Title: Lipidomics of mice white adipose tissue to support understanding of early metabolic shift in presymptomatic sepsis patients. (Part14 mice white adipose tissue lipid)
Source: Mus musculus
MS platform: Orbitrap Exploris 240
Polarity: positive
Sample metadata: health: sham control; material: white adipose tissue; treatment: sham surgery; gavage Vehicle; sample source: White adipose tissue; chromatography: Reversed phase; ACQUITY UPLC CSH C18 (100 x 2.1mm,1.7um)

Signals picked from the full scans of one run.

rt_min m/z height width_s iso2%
4.64 209.190 8.6e5 5 -
4.64 549.413 8.3e5 5 -
4.65 449.399 4.4e6 5 6
4.65 471.381 3.2e6 5 5
4.65 494.457 1.0e6 6 -
4.65 466.426 9.8e5 13 -
4.66 363.326 3.0e6 5 -
4.66 211.206 3.0e6 7 -
4.66 496.436 2.0e6 5 -
4.66 445.329 1.5e6 6 -
4.66 468.405 1.5e6 5 -
4.66 673.501 9.3e5 5 14
4.66 482.422 8.4e5 5 -
4.66 702.506 7.6e5 7 -
4.67 691.539 1.8e6 5 13
4.67 419.350 1.5e6 6 -
4.67 225.221 1.3e6 6 -
4.67 442.426 8.7e5 5 -
4.68 475.339 8.8e5 12 -
4.69 449.324 1.2e6 3 -
4.70 542.441 6.2e6 4 -
4.70 598.504 5.2e6 5 -
4.70 547.397 3.4e6 4 -
4.70 570.473 2.4e6 4 -
4.70 299.222 1.8e6 6 -
4.70 484.400 1.6e6 4 -
4.70 447.345 1.2e6 3 -
4.70 563.371 1.1e6 3 -
4.70 624.520 8.7e5 9 -
4.70 525.414 7.3e5 3 -
4.72 584.489 1.5e6 6 -
4.72 533.418 1.2e6 3 -
4.72 285.206 7.6e5 3 -
4.73 445.120 5.2e6 6 -
4.73 710.512 2.8e6 5 -
4.73 568.457 1.5e6 8 -
4.74 268.978 3.0e6 3 -
4.74 575.427 1.4e6 4 -
4.74 573.355 1.2e6 3 -
4.74 761.210 1.1e6 6 -
4.75 203.086 5.6e6 4 -
4.75 355.070 5.6e6 5 -
4.75 692.465 5.3e6 5 -
4.75 299.062 4.9e6 5 -
4.75 781.187 4.4e6 5 70
4.75 359.029 2.9e6 5 -
4.75 356.070 2.3e6 5 -
4.75 381.315 2.1e6 5 -
4.75 285.009 1.7e6 5 -
4.75 357.067 1.6e6 5 -
4.75 297.082 1.4e6 6 -
4.75 447.118 1.4e6 6 -
4.75 227.022 1.4e6 4 -
4.75 600.517 7.5e5 12 -
4.76 371.101 5.9e6 5 25
4.76 777.160 5.3e6 6 -
4.76 552.426 4.0e6 6 -
4.76 817.260 3.1e6 4 -
4.76 803.245 2.9e6 5 -
4.76 446.121 2.5e6 6 -
4.76 223.064 2.3e6 5 -
4.76 225.043 2.3e6 5 -
4.76 503.108 2.2e6 4 -
4.76 779.325 2.2e6 5 -
4.76 519.139 2.2e6 4 -
4.76 762.566 1.3e6 6 -
4.76 227.451 1.2e6 5 -
4.76 407.352 8.8e5 7 -
4.77 389.112 2.6e6 5 -
4.77 429.089 2.4e6 5 -
4.77 281.051 1.8e6 4 -
4.77 580.457 1.3e6 6 -
4.77 781.288 1.2e6 5 -
4.77 549.412 1.2e6 3 -
4.77 608.489 1.0e6 7 -
4.78 790.248 4.3e6 5 57
4.79 540.426 2.3e6 8 -
4.79 512.467 1.8e6 7 -
4.79 712.518 8.0e5 4 -
4.80 541.425 1.5e6 5 -
4.80 257.211 1.1e6 10 -
4.80 592.530 9.5e5 4 -
4.80 545.381 8.0e5 5 -
4.81 512.432 3.4e6 5 -
4.81 740.522 3.4e6 6 -
4.81 517.386 2.3e6 5 -
4.81 778.538 1.5e6 16 -
4.81 472.400 1.3e6 5 -
4.81 704.212 1.0e6 13 -
4.81 468.406 7.4e5 3 -
4.82 353.305 2.0e6 5 -
4.82 628.493 1.8e6 4 -
4.82 633.449 1.3e6 3 -
4.82 455.373 9.5e5 5 -
4.82 493.329 8.8e5 5 -
4.82 243.159 7.8e5 6 -
4.82 628.195 7.8e5 52 -
4.82 684.557 7.6e5 4 -
4.82 528.463 7.6e5 7 -
4.83 454.426 3.3e6 5 -
4.83 500.431 2.0e6 3 -
4.83 656.525 1.8e6 3 -
4.83 480.441 1.2e6 5 -
4.83 564.498 1.2e6 3 -
4.83 592.434 1.1e6 6 -
4.84 760.527 2.6e6 7 -
4.84 477.355 2.2e6 5 -
4.86 552.197 5.6e6 5 31
4.86 376.313 1.4e6 5 -
4.86 666.530 9.2e5 5 -
4.86 582.473 8.9e5 8 -
4.87 596.489 6.2e6 5 -
4.87 573.413 5.4e6 5 -
4.87 673.501 3.7e6 5 12
4.87 610.504 3.0e6 5 25
4.87 325.237 2.5e6 5 -
4.87 724.608 2.5e6 5 13
4.87 751.620 2.3e6 5 15
4.87 589.386 1.9e6 5 8
4.87 696.578 1.7e6 5 16
4.87 828.554 1.0e6 7 -
4.87 689.475 9.6e5 4 -
4.88 668.546 3.8e6 5 11
4.88 608.464 2.6e6 6 9
4.88 762.542 9.3e5 14 -
4.89 812.580 1.2e6 12 17
4.91 409.368 4.6e6 14 -
4.91 712.528 1.0e6 7 -
4.91 533.418 8.4e5 5 -
4.92 466.425 5.9e6 5 -
4.92 522.488 2.8e6 5 7
4.92 431.350 2.8e6 11 -
4.92 494.457 1.8e6 6 -
4.92 790.211 1.7e6 6 56
4.92 745.154 1.6e6 5 55
4.92 783.110 9.8e5 5 54
4.92 447.324 9.5e5 10 -
4.92 487.355 7.2e5 5 -
4.93 471.381 2.3e6 5 -
4.93 449.399 1.3e6 5 -
4.93 508.473 1.1e6 5 -
4.93 498.452 8.2e5 13 -
4.94 576.499 1.1e6 5 -
4.94 520.436 9.9e5 5 -
4.94 525.392 8.7e5 5 -
4.95 836.199 1.9e6 5 63
4.95 692.465 1.4e6 6 16
4.95 283.227 7.7e5 5 -
4.95 559.434 7.3e5 5 -
4.96 645.476 1.1e6 6 -
4.99 728.523 2.0e6 8 -
4.99 468.442 1.8e6 9 -
4.99 482.457 1.8e6 14 -
4.99 426.394 1.6e6 7 -
4.99 496.473 1.3e6 5 -
5.00 423.383 5.4e6 5 4
5.00 716.522 3.3e6 7 12
5.00 405.373 2.3e6 5 -
5.00 540.427 1.5e6 5 -
5.00 445.365 1.0e6 5 -
5.00 451.339 9.8e5 5 -
5.01 519.139 1.5e6 5 32
5.03 650.536 1.0e6 16 -
5.03 878.570 9.0e5 6 -
5.03 618.449 7.3e5 6 -
5.04 644.489 1.4e6 5 -
5.05 466.426 3.8e6 5 -
5.05 471.381 1.6e6 5 -
5.06 575.429 1.1e6 6 -
5.07 498.452 1.0e6 6 -
5.07 675.544 1.0e6 6 -
5.07 365.341 9.4e5 5 -
5.08 484.473 2.9e6 6 6
5.08 433.365 2.5e6 6 -
5.08 612.520 1.6e6 12 -
5.08 556.458 1.3e6 10 -
5.08 470.457 1.1e6 6 -
5.08 391.357 8.9e5 5 -
5.10 566.442 3.5e6 7 -
5.10 456.441 2.3e6 7 -
5.10 622.505 1.7e6 9 -
5.10 447.344 1.4e6 7 52
5.10 571.397 1.1e6 5 -
5.10 470.421 9.3e5 7 -
5.11 425.363 2.3e6 7 -
5.11 594.473 1.5e6 16 -
5.11 477.430 1.4e6 6 -
5.11 517.423 1.1e6 5 -
5.12 512.467 1.5e6 6 -
5.12 442.389 9.9e5 6 -
5.12 269.175 8.4e5 5 -
5.14 628.494 2.7e6 5 17
5.14 633.449 1.7e6 5 24
5.14 686.511 1.1e6 11 -
5.14 684.556 9.5e5 5 16
5.15 573.413 3.6e6 6 -
5.15 596.489 3.4e6 6 -
5.15 325.237 2.4e6 5 -
5.15 589.387 1.4e6 5 -
5.15 632.525 8.7e5 6 -
5.16 604.494 2.6e6 5 10
5.16 755.542 2.2e6 7 5
5.16 609.449 1.4e6 5 -
5.16 660.556 1.1e6 5 -
5.17 778.538 2.1e6 7 -
5.17 610.540 7.7e5 6 -
5.18 383.331 4.1e6 5 5
5.19 738.542 3.1e6 16 -
5.19 559.433 1.0e6 7 -
5.19 582.509 8.2e5 6 -
5.19 629.566 8.1e5 5 -
5.19 926.249 7.3e5 5 77
5.20 598.504 1.0e6 14 -
5.22 718.481 4.7e6 7 15
5.22 678.507 2.8e6 7 11
5.22 575.429 1.3e6 6 -
5.22 626.534 1.2e6 14 -
5.23 620.489 1.5e6 5 -
5.24 570.473 1.7e6 6 -
5.24 285.242 9.2e5 5 -
5.24 533.418 8.3e5 5 -
5.25 508.472 6.6e6 7 8
5.25 686.182 3.5e6 5 47
5.25 428.410 2.9e6 6 -
5.25 201.112 2.0e6 5 -
5.25 463.339 1.9e6 6 -
5.25 669.155 1.2e6 5 50
5.25 479.313 9.6e5 6 -
5.25 240.269 8.8e5 5 -
5.26 487.355 4.3e6 5 -
5.26 237.185 2.3e6 5 -
5.26 492.441 1.7e6 7 -
5.27 615.459 9.3e5 7 -
5.28 498.416 3.2e6 6 -
5.28 503.371 1.4e6 7 -
5.28 379.321 9.3e5 6 -
5.28 243.159 8.6e5 7 -
5.29 767.135 1.4e6 6 65
5.29 380.332 1.3e6 5 -
5.29 818.241 1.2e6 5 61
5.30 790.212 5.6e6 5 57
5.30 452.410 2.5e6 8 -
5.30 783.110 1.8e6 6 67
5.30 804.226 1.6e6 5 -
5.30 739.547 1.4e6 15 -
5.30 701.559 1.4e6 7 15
5.30 793.210 1.4e6 5 22
5.30 805.227 1.4e6 5 38
5.30 480.441 1.3e6 10 -
5.30 526.448 1.3e6 7 -
5.31 435.384 1.4e6 10 -
5.32 716.522 1.2e6 9 -
5.33 462.147 1.6e6 7 24
5.33 644.492 9.0e5 5 -
5.35 484.401 1.3e6 8 -
5.36 804.554 6.2e6 8 14
5.36 489.355 1.6e6 8 -
5.36 229.143 1.5e6 7 -
5.36 482.457 7.2e5 31 -
5.37 854.569 4.9e6 7 18
5.38 505.329 1.0e6 7 -
5.38 598.504 9.3e5 7 -
5.38 724.528 7.6e5 7 -
5.39 570.474 1.6e6 5 -
5.39 575.430 1.0e6 5 -
5.40 445.120 1.1e6 12 -
5.40 612.520 9.5e5 8 -
5.41 698.274 4.1e6 5 40
5.41 608.489 3.3e6 6 -
5.41 500.467 2.7e6 6 8
5.41 626.536 2.3e6 8 -
5.41 664.551 2.2e6 5 -
5.41 613.444 1.3e6 6 -
5.41 636.520 1.2e6 8 -
5.41 704.579 1.1e6 5 -
5.41 706.482 1.1e6 6 -
5.41 559.433 1.0e6 8 -
5.41 508.436 8.3e5 5 -
5.41 940.229 7.7e5 5 79
5.42 593.158 5.1e6 5 41
5.42 912.197 3.1e6 6 71
5.42 684.454 2.5e6 4 14
5.42 648.520 2.1e6 6 -
5.42 355.070 1.4e6 5 15
5.42 611.365 1.1e6 6 -
5.42 712.292 1.1e6 5 45
5.42 224.128 8.2e5 81 -
5.42 968.260 8.0e5 6 87
5.42 653.476 7.2e5 5 -
5.43 650.536 1.4e6 10 -
5.43 594.473 1.2e6 5 -
5.43 612.370 7.4e5 6 -
5.44 672.520 1.0e6 5 -
5.44 688.525 7.6e5 24 -
5.45 549.429 1.3e6 5 -
5.45 716.229 1.3e6 5 58
5.45 311.258 7.2e5 6 -
5.47 544.472 2.4e6 8 9
5.47 620.489 1.6e6 5 -
5.47 237.185 1.5e6 5 -
5.47 572.505 9.9e5 5 -
5.47 676.553 9.7e5 8 -
5.48 780.554 4.2e6 8 -
5.48 592.458 1.6e6 6 -
5.48 427.378 1.0e6 5 -
5.49 617.478 1.6e6 5 12
5.49 449.399 1.6e6 6 -
5.49 690.567 1.5e6 5 -
5.49 634.504 1.2e6 5 -
5.49 632.525 1.0e6 5 16
5.49 615.460 7.6e5 9 -
5.50 609.449 2.5e6 5 16
5.50 475.415 1.4e6 5 -
5.50 660.556 1.2e6 5 12
5.51 876.560 5.9e6 6 15
5.51 604.494 3.4e6 5 13
5.51 859.533 1.5e6 6 17
5.51 666.567 1.4e6 8 14
5.51 361.274 1.1e6 5 -
5.51 599.504 1.1e6 6 -
5.51 881.515 8.5e5 5 15
5.53 572.488 1.4e6 5 -
5.53 814.596 9.4e5 6 -
5.53 738.566 9.4e5 5 -
5.53 628.551 9.1e5 6 -
5.54 804.226 9.7e5 5 56
5.54 745.154 9.4e5 5 57
5.54 767.135 9.2e5 5 52
5.55 554.442 4.7e6 7 -
5.55 818.242 2.3e6 6 57
5.55 790.212 2.0e6 5 57
5.55 423.383 8.4e5 18 -
5.55 587.429 7.8e5 7 -
5.55 207.174 7.4e5 6 -
5.55 783.110 7.2e5 6 59
5.56 459.381 1.8e6 7 -
5.56 517.903 1.7e6 5 -
5.57 712.527 1.1e6 25 -
5.57 559.397 1.1e6 8 -
5.57 454.426 1.0e6 9 -
5.58 425.399 1.3e6 10 -
5.58 764.557 1.1e6 15 -
5.58 437.399 1.0e6 12 -
5.60 644.464 9.5e5 10 -
5.60 460.400 8.3e5 5 -
5.61 465.355 3.5e6 6 5
5.61 341.305 2.5e6 6 -
5.61 570.474 2.2e6 6 -
5.61 383.352 2.0e6 6 -
5.61 675.460 1.9e6 5 15
5.61 626.536 1.8e6 7 -
5.61 481.329 1.3e6 5 -
5.61 443.373 1.1e6 6 -
5.61 575.429 1.0e6 6 -
5.62 726.568 3.5e6 5 13
5.62 466.425 2.1e6 6 -
5.62 471.381 1.2e6 6 -
5.62 691.433 9.1e5 5 19
5.63 211.206 1.7e6 7 -
5.63 698.536 1.6e6 5 22
5.63 544.473 1.3e6 6 -
5.64 508.473 1.9e6 6 -
5.64 522.488 1.3e6 7 -
5.64 469.389 1.2e6 12 -
5.65 480.441 5.1e6 6 -
5.65 536.504 2.1e6 6 8
5.65 381.336 2.0e6 10 7
5.65 485.397 1.8e6 5 -
5.65 612.200 9.1e5 7 -
5.66 912.197 4.3e6 7 77
5.66 902.575 3.9e6 6 17
5.66 968.260 1.4e6 7 92
5.66 492.441 1.3e6 9 -
5.66 514.447 1.1e6 11 -
5.66 940.229 1.0e6 7 76
5.68 519.438 1.0e6 5 -
5.68 479.446 8.1e5 5 -
5.68 411.383 7.8e5 7 -
5.68 528.462 7.7e5 11 -
5.68 229.143 7.4e5 8 -
5.69 491.371 2.2e6 11 -
5.69 638.535 2.0e6 16 -
5.69 486.416 1.8e6 11 -
5.69 367.321 1.2e6 14 -
5.69 698.499 9.0e5 5 -
5.70 856.585 8.8e5 7 -
5.70 507.345 8.7e5 11 -
5.70 325.237 8.6e5 6 -
5.72 596.489 6.6e6 6 -
5.72 608.489 4.0e6 5 -
5.72 664.551 2.8e6 5 -
5.72 742.538 2.6e6 7 12
5.72 601.444 1.9e6 5 -
5.72 613.444 1.3e6 5 -
5.73 610.504 5.2e6 6 -
5.73 575.371 4.5e6 5 15
5.73 762.506 1.2e6 6 -
5.73 692.582 9.1e5 7 -
5.74 582.473 6.6e6 6 -
5.74 742.245 5.2e6 5 48
